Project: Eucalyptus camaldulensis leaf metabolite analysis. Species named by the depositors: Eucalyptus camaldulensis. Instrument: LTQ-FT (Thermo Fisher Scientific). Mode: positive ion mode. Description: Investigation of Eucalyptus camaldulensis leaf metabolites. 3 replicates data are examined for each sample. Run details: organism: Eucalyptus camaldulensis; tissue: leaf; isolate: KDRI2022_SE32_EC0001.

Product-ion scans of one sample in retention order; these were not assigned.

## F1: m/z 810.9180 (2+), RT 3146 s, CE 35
strong (>30%): 680.0776 736.5749
medium (5-30%): 666.0930 722.6483 727.7592 737.4471 787.8557 788.5221 793.2770 994.4792 1065.4692 1164.4824 1165.5360 1221.5602
weak (<5%): 680.9902 794.0190 801.5231 1066.5013 1222.6542

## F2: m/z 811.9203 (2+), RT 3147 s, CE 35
strong (>30%): 680.2881 737.0480
medium (5-30%): 666.2374 681.0226 723.0212 728.1727 738.0002 788.6157 793.7563 802.2847 1066.5232 1164.5391 1165.5603 1166.5304 1222.5825
weak (<5%): 794.5179

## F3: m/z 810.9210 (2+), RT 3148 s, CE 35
strong (>30%): 679.8781 736.6584
medium (5-30%): 666.1002 680.5193 722.3812 723.0361 788.1473 793.6075 1065.4963 1164.5249 1165.5579 1221.5386
weak (<5%): 727.7210 994.5034

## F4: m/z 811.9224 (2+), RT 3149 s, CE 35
strong (>30%): 680.2800 681.0259 736.8154 737.5246
medium (5-30%): 666.2874 667.0391 723.0564 728.5590 788.6249 793.7767 802.2300 1066.4739 1164.5488 1165.5613 1166.5820 1222.5686 1223.5457
weak (<5%): 789.5469 794.5896 995.4927 1065.4736 1067.4932

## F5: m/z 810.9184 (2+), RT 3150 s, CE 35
strong (>30%): 679.8214 736.5903
medium (5-30%): 665.8765 666.5521 680.4722 722.5103 737.4573 787.8841 788.5471 793.3572 1065.4807 1164.5165 1165.5569 1221.5630
weak (<5%): 723.3417 728.0560 994.4361

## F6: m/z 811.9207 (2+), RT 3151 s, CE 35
strong (>30%): 680.2742 736.8074 737.5274 788.6279
medium (5-30%): 666.2707 667.0181 680.9174 681.5241 722.8242 723.5306 728.1793 793.8008 802.2689 1066.5052 1164.4984 1165.5635 1166.5702 1222.5790
weak (<5%): 789.5242 794.6594 995.4802 1065.4729

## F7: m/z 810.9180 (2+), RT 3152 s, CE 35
strong (>30%): 736.5759
medium (5-30%): 665.8896 666.5038 679.8201 680.4867 722.6795 737.4592 788.1496 793.2824 1065.4708 1164.5479 1165.5538 1221.6022
weak (<5%): 727.6633

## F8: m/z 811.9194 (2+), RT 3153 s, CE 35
strong (>30%): 680.3428 736.8692 737.5716
medium (5-30%): 666.3292 667.0811 681.0807 723.2308 728.1750 788.6317 794.1206 802.2247 1066.5250 1164.5385 1165.5691 1166.5659 1222.5945
weak (<5%): 793.3151

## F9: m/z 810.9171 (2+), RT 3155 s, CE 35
strong (>30%): 680.0864 736.5740
medium (5-30%): 666.0748 722.6039 737.4626 788.1486 793.5274 1065.4963 1164.5366 1165.5293 1221.5308
weak (<5%): 727.7059 994.4339 1222.5623

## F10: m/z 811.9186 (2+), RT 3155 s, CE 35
strong (>30%): 680.4733 736.8225 737.5208
medium (5-30%): 666.2375 667.0417 681.5029 722.8776 723.5903 728.5532 788.3445 789.0694 793.7548 794.5341 802.3867 1065.4958 1066.4919 1164.4912 1165.5568 1166.5535 1222.6030
weak (<5%): 995.4951 1067.4841 1221.5566 1223.6101

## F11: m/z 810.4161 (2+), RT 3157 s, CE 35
strong (>30%): 680.0394 736.5856
medium (5-30%): 666.0613 722.5931 737.4650 788.1450 1065.5015 1164.5044 1165.5614 1221.5878
weak (<5%): 680.8952 727.6660 801.6691 1222.6030

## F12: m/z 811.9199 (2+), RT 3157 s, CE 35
strong (>30%): 680.3206 736.8203 737.5172
medium (5-30%): 666.3210 667.0549 681.1042 722.8790 723.6199 788.3994 789.0898 793.7756 802.2692 1066.5083 1164.5413 1165.5581 1166.5789 1222.6067
weak (<5%): 728.5770 995.4827 1065.4858

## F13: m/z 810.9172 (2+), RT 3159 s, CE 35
strong (>30%): 680.0689 736.3878 737.0114
medium (5-30%): 308.2095 666.0983 681.0239 722.6528 727.7330 787.8956 788.5533 793.3757 994.4922 1065.4624 1066.4980 1164.5256 1165.5632 1221.5903 1222.6022

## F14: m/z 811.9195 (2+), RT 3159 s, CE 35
strong (>30%): 680.3384 736.8200 737.5129
medium (5-30%): 666.3074 667.1275 681.0754 723.0467 788.6011 793.7995 802.2169 1066.4868 1164.5276 1165.5857 1166.5872 1222.5618
weak (<5%): 728.5811 1065.4900

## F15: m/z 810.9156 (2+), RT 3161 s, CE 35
strong (>30%): 679.8660 680.5126 736.3937 737.0003
medium (5-30%): 666.1237 722.4598 723.0663 727.6830 787.9263 788.5536 793.2310 793.9612 801.6892 994.4880 1065.5050 1066.5151 1164.5472 1165.5603 1221.5813 1222.5778

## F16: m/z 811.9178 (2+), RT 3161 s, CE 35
strong (>30%): 680.2711 736.8162 737.5302
medium (5-30%): 666.6136 681.0555 722.8737 723.5533 728.1530 788.4061 789.1009 793.7525 802.2555 1066.4834 1164.5563 1165.5549 1166.5848 1222.5927
weak (<5%): 794.5240

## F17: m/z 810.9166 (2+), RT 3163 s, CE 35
strong (>30%): 679.8691 680.5034 736.3864 737.0009 788.1537
medium (5-30%): 666.0908 722.6053 727.7050 793.2164 801.6996 994.4525 1065.5186 1066.5758 1164.5325 1165.5940 1221.5668 1222.6143
weak (<5%): 794.0381

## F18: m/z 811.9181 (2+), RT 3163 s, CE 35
strong (>30%): 680.2828 736.8079 737.4322
medium (5-30%): 666.2730 667.0672 681.0523 722.8131 723.5541 728.2311 738.0335 788.6473 793.7922 802.3167 1066.5420 1164.5630 1165.5826 1166.5739 1222.6660
weak (<5%): 789.5147 794.5916 995.4378 1065.6165 1067.4863 1223.5526

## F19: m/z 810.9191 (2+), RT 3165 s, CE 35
strong (>30%): 679.8679 736.5973
medium (5-30%): 666.1395 680.4979 722.4130 723.0395 737.4608 788.1241 793.5694 1065.4797 1164.5221 1165.5864 1221.6045
weak (<5%): 727.7244 994.4458 1222.6423

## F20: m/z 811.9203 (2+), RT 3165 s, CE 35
strong (>30%): 680.2969 681.0578 736.8227 737.5402
medium (5-30%): 666.3257 667.0792 722.8856 723.5952 728.6306 788.6566 793.7717 794.5381 802.3050 1066.5244 1164.5469 1165.5770 1166.5605 1222.6035 1223.5969
weak (<5%): 995.4809 1065.4998 1067.5798

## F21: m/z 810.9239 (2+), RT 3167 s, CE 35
strong (>30%): 680.0625 736.5847
medium (5-30%): 666.0932 722.6425 737.4421 788.1114 793.2581 1065.4988 1164.5597 1165.5608 1221.5575
weak (<5%): 727.7115 1066.5542

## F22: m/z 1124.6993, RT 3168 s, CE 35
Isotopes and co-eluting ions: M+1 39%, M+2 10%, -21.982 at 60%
strong (>30%): 1065.6776 1066.6368
medium (5-30%): 994.6218 995.6199 1105.6733 1106.6802
weak (<5%): 1038.6454

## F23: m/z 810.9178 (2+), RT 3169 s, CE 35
strong (>30%): 680.0437 736.5916
medium (5-30%): 666.0597 722.6296 737.4448 787.8740 788.6264 793.1589 1065.5156 1164.5344 1165.5436 1221.5281
weak (<5%): 681.0308 727.7189 794.0816 1222.5664

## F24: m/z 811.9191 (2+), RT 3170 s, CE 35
strong (>30%): 680.3471 736.8459 737.5177
medium (5-30%): 666.3086 667.1386 681.1063 723.0733 728.5748 788.3855 789.1376 793.7200 802.2732 1066.4993 1164.5289 1165.5667 1166.5647 1222.6064
weak (<5%): 794.5461 1065.4838

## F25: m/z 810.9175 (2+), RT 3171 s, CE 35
strong (>30%): 679.8552 736.5663
medium (5-30%): 665.9571 680.5389 722.6230 737.4261 788.1104 793.1846 1065.5039 1164.4982 1165.5675 1221.5813
weak (<5%): 727.6241 994.4849 1066.5217 1222.6194

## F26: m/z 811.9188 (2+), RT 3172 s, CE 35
strong (>30%): 680.2996 681.0553 736.7841 737.5068 788.7303
medium (5-30%): 666.2690 666.9252 722.8560 723.5827 728.2962 789.5751 793.7797 794.5235 802.2645 1065.5449 1066.5300 1067.5679 1164.5442 1165.5571 1166.5898 1222.5845 1223.5808
weak (<5%): 729.0488

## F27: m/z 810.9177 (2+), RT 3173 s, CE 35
strong (>30%): 679.8642 736.6312
medium (5-30%): 666.1127 680.5221 722.6087 788.0966 793.1660 1065.5067 1164.5251 1165.5656 1221.5740
weak (<5%): 727.7214 1222.6084

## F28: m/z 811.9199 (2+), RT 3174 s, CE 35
strong (>30%): 680.2818 736.8140 737.5292
medium (5-30%): 666.5980 681.0400 722.8797 723.5867 728.5848 788.6238 793.7828 802.2079 995.5188 1066.5060 1164.5488 1165.5576 1166.5421 1222.5668
weak (<5%): 794.5607 1065.4755 1223.5671

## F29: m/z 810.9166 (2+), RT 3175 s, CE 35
strong (>30%): 736.6426
medium (5-30%): 666.1912 679.8568 680.4883 722.4582 788.0992 793.4083 1065.4965 1164.5508 1165.5493 1221.5919
weak (<5%): 723.0706 1222.5786

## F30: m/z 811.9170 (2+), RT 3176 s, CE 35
strong (>30%): 680.2856 737.0128
medium (5-30%): 666.6121 681.0311 722.9075 738.0014 788.4319 789.1002 793.7577 802.2179 1066.4658 1164.5315 1165.5679 1166.5631 1222.5952

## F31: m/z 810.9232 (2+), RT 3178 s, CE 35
strong (>30%): 736.6181
medium (5-30%): 666.0677 679.7929 680.5055 722.6638 737.5237 788.0422 1065.4290 1164.5317 1165.5770 1221.5249
weak (<5%): 793.1596 1222.5859

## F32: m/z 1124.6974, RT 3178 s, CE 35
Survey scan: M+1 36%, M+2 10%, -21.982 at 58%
strong (>30%): 1065.6450 1066.6421
medium (5-30%): 994.6449 995.6492 1105.7114 1106.6710

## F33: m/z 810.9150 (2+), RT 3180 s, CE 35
strong (>30%): 680.0749 736.5633
medium (5-30%): 666.0654 722.4073 723.0344 737.4767 788.1528 793.5482 1065.4713 1164.5618 1165.5448 1221.5447 1222.6154
weak (<5%): 994.4979

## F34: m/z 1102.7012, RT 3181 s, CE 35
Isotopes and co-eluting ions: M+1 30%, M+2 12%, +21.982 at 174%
strong (>30%): 648.3757 665.3283 666.4084 1084.7102
medium (5-30%): 339.2196 485.3001 486.2937 487.3911 514.3230 607.2772 608.3241 632.3319 647.3217 892.4441 893.5411 971.4841 1043.7966 1044.4711 1074.4678 1083.7078
weak (<5%): 372.2897 391.2783 504.4105 505.2750 746.3336 874.7168

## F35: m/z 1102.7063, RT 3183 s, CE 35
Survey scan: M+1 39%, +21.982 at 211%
strong (>30%): 665.2454 666.2650 1084.5698
medium (5-30%): 339.2920 485.3419 486.2906 504.2569 607.3140 608.4706 647.3010 648.2932 892.3823 893.3868 971.5476 989.4451 1043.9135 1044.6150
weak (<5%): 357.2175 834.6936 891.4420

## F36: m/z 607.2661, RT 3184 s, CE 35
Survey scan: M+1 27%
strong (>30%): 395.2301
medium (5-30%): 363.2107 396.2491

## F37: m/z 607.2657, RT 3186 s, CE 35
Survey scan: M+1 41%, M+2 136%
strong (>30%): 395.2092
medium (5-30%): 363.2195 396.2935

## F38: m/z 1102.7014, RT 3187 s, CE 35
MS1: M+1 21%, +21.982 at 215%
strong (>30%): 665.2967 666.3394 1084.5847
medium (5-30%): 339.2664 485.2450 486.3448 607.2642 608.3152 647.2617 648.2881 892.2264 893.4880 971.4785 989.5292 1044.5381
weak (<5%): 487.2708 504.2703 505.3614 835.2291 1043.7422

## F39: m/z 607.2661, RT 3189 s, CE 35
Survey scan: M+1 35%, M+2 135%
strong (>30%): 395.2482
medium (5-30%): 363.2311 396.2712

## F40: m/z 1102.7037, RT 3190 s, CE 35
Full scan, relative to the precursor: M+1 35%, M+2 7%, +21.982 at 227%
strong (>30%): 665.2956 666.3141 1084.5828
medium (5-30%): 339.1653 485.3954 486.3245 608.3331 619.4667 647.2503 648.3013 891.4648 892.5507 971.4922 989.4725 1044.5178
weak (<5%): 487.2961 535.5919 632.8258 746.3937 860.3871 893.4083
